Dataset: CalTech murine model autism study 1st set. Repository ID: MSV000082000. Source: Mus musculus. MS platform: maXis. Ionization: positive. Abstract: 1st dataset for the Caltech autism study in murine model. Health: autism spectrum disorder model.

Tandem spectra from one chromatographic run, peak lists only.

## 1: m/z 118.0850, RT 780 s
**MAJOR** 118.087
**MODERATE** 116.971, 117.935, 118.118
**MINOR** 117.952

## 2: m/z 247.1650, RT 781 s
**MAJOR** 124.087, 247.167
**MODERATE** 165.109, 166.112, 207.088, 217.884

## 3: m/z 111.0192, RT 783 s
**MAJOR** 78.999, 87.963, 88.003, 91.011, 97.010, 97.997, 98.995, 100.015, 105.991, 109.021, 111.019
**MODERATE** 88.080

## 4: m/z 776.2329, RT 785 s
**MAJOR** 184.071, 355.069, 371.102, 385.278
**MODERATE** 109.098, 124.998, 131.085, 146.980, 149.040, 150.044, 223.072, 225.034, 267.001, 281.048, 286.012, 299.057, 307.300, 341.014, 356.067, 357.072, 373.095, 386.274, 387.275, 392.288, 429.085, 445.118, 446.116, 631.549, 635.547, 721.476, 741.195, 772.578, 772.657, 773.609, 774.614
**MINOR** 636.540

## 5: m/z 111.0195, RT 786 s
**MAJOR** 88.003, 97.009, 98.004, 100.013
**MODERATE** 78.998, 79.993, 89.003, 91.005, 93.003, 101.008, 106.015, 109.013

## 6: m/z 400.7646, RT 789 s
**MAJOR** 184.073, 371.250, 379.760, 380.252, 380.759, 381.251, 389.252
**MODERATE** 93.065, 125.003, 157.008, 181.057, 196.033, 222.023, 224.078, 232.077, 241.984, 260.017, 264.272, 266.101, 285.839, 285.942, 294.144, 301.169, 314.173, 337.198, 371.363, 379.718, 381.652, 381.739, 382.736, 388.759, 389.764, 390.253, 390.329, 391.769, 398.864

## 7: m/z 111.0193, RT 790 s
**MAJOR** 78.998, 88.004, 97.010, 101.012
**MODERATE** 79.996, 84.993, 89.001, 92.003, 100.014, 102.946, 106.018, 109.019

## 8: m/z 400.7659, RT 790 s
**MAJOR** 184.072, 389.258
**MODERATE** 117.960, 123.118, 124.996, 181.051, 184.026, 193.024, 200.955, 208.010, 209.062, 212.056, 236.041, 248.033, 258.002, 261.176, 262.068, 283.260, 294.154, 295.158, 305.169, 370.188, 371.244, 371.751, 372.247, 378.752, 380.251, 380.759, 381.257, 381.746, 387.761, 389.756, 390.257, 390.764, 398.779, 399.253

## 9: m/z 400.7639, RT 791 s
**MAJOR** 184.073, 371.242, 371.746, 380.249, 389.251, 389.754, 390.257
**MODERATE** 86.088, 123.040, 124.999, 145.051, 167.070, 184.882, 185.071, 192.007, 206.039, 225.105, 237.116, 256.242, 258.007, 283.959, 284.723, 284.931, 294.160, 317.889, 354.835, 371.675, 372.243, 373.246, 378.747, 379.752, 381.249, 381.746, 384.384, 388.258, 391.257

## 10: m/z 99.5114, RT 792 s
**MAJOR** 75.074, 88.005, 89.003, 97.009, 97.998

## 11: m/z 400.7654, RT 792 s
**MAJOR** 184.073, 380.252, 389.258, 390.261
**MODERATE** 145.049, 185.073, 234.040, 255.003, 259.995, 264.267, 293.151, 294.157, 371.244, 371.743, 372.246, 372.748, 378.252, 378.751, 379.249, 379.758, 380.749, 381.242, 381.749, 388.256, 389.763, 390.213, 390.749, 391.242, 391.774
**MINOR** 97.030, 157.997, 231.886, 251.129, 270.015, 272.003, 296.693

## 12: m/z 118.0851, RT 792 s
**MAJOR** 118.086
**MODERATE** 76.931

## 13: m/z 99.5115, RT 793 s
**MAJOR** 78.999, 88.005, 97.009
**MODERATE** 79.996, 93.000

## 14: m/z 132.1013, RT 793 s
**MAJOR** 86.095, 111.019, 121.965, 132.103
**MODERATE** 87.099, 88.003, 97.009, 100.011, 101.007, 111.114, 112.019, 115.964
**MINOR** 117.961

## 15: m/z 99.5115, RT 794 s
**MAJOR** 88.003, 97.008
**MODERATE** 74.933, 78.998, 83.997, 89.003, 92.946, 94.941, 98.006

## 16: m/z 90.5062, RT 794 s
**MAJOR** 78.998, 88.003
**MODERATE** 83.994, 88.996
**MINOR** 79.993, 87.008

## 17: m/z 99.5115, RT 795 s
**MAJOR** 78.998, 88.003, 89.001, 97.009, 98.008
**MODERATE** 74.937, 79.998, 83.991, 87.002, 90.001, 91.005, 93.001

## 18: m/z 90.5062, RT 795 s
**MAJOR** 88.003
**MODERATE** 78.998, 83.995, 89.002
**MINOR** 78.000, 87.006

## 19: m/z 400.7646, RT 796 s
**MAJOR** 184.072, 371.249, 380.252, 389.257, 389.758, 390.255
**MODERATE** 86.095, 257.998, 294.150, 295.161, 369.744, 371.747, 372.246, 372.748, 378.757, 379.251, 380.757, 381.249, 381.741, 387.759, 390.757, 391.252
**MINOR** 95.085, 182.004, 188.027, 222.041, 234.044, 264.270, 270.016, 293.149, 303.155, 370.236, 373.247, 382.268, 388.258, 400.770

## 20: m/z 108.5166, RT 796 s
**MAJOR** 98.012
**MODERATE** 85.008, 87.004, 89.005, 89.902, 97.009, 101.008

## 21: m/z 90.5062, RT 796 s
**MAJOR** 88.004
**MODERATE** 78.998, 79.996, 83.997, 89.002
**MINOR** 87.000

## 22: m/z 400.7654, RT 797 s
**MAJOR** 184.072, 371.244, 389.255, 390.255
**MODERATE** 125.001, 166.063, 185.074, 255.017, 258.001, 264.261, 293.154, 294.159, 295.152, 371.745, 372.235, 372.749, 378.753, 379.255, 380.251, 380.752, 381.253, 381.760, 387.761, 389.757, 390.764, 391.254
**MINOR** 86.094, 136.930, 179.032, 212.018, 259.999, 300.157, 373.239, 379.761, 388.253, 391.757

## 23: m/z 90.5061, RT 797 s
**MAJOR** 78.998, 88.003
**MODERATE** 77.999, 83.998, 87.003
**MINOR** 79.986

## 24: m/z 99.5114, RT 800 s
**MAJOR** 77.998, 87.003, 88.003, 89.000, 97.009, 98.007
**MODERATE** 78.996, 79.016, 79.995, 83.996, 86.006, 86.988, 87.981, 89.088, 89.115, 90.008, 94.904, 97.029

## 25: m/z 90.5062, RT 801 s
**MAJOR** 78.997, 87.003, 88.003
**MODERATE** 77.998, 83.996

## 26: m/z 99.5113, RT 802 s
**MAJOR** 87.003, 88.004, 96.009, 97.009
**MODERATE** 77.997, 78.997, 82.997, 87.988, 88.999, 89.964, 90.949, 93.957

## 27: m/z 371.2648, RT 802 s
**MAJOR** 371.265
**MODERATE** 162.947, 180.953, 184.074, 198.970, 258.040, 264.265, 321.107, 337.906, 362.259, 362.783
**MINOR** 173.893, 184.949, 217.887, 219.978, 220.889, 222.021, 228.850, 239.727, 243.927, 248.156, 252.275, 255.170, 259.875, 276.069, 288.351, 317.935, 327.838, 331.920, 337.232, 338.923, 338.959, 339.959, 346.990, 355.895, 369.380

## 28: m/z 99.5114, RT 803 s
**MAJOR** 87.003, 88.002, 96.008, 97.009, 98.005
**MODERATE** 78.001, 78.996, 79.997, 83.996, 84.995, 90.939

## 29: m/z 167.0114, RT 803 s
**MAJOR** 84.959, 125.985, 143.995
**MODERATE** 124.086, 152.961, 162.007
**MINOR** 123.984, 125.071, 138.965

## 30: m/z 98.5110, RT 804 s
**MAJOR** 87.004, 88.003, 90.006, 97.010
**MODERATE** 77.997, 78.064, 79.996, 82.995, 85.992, 87.070, 88.997, 91.004, 96.008
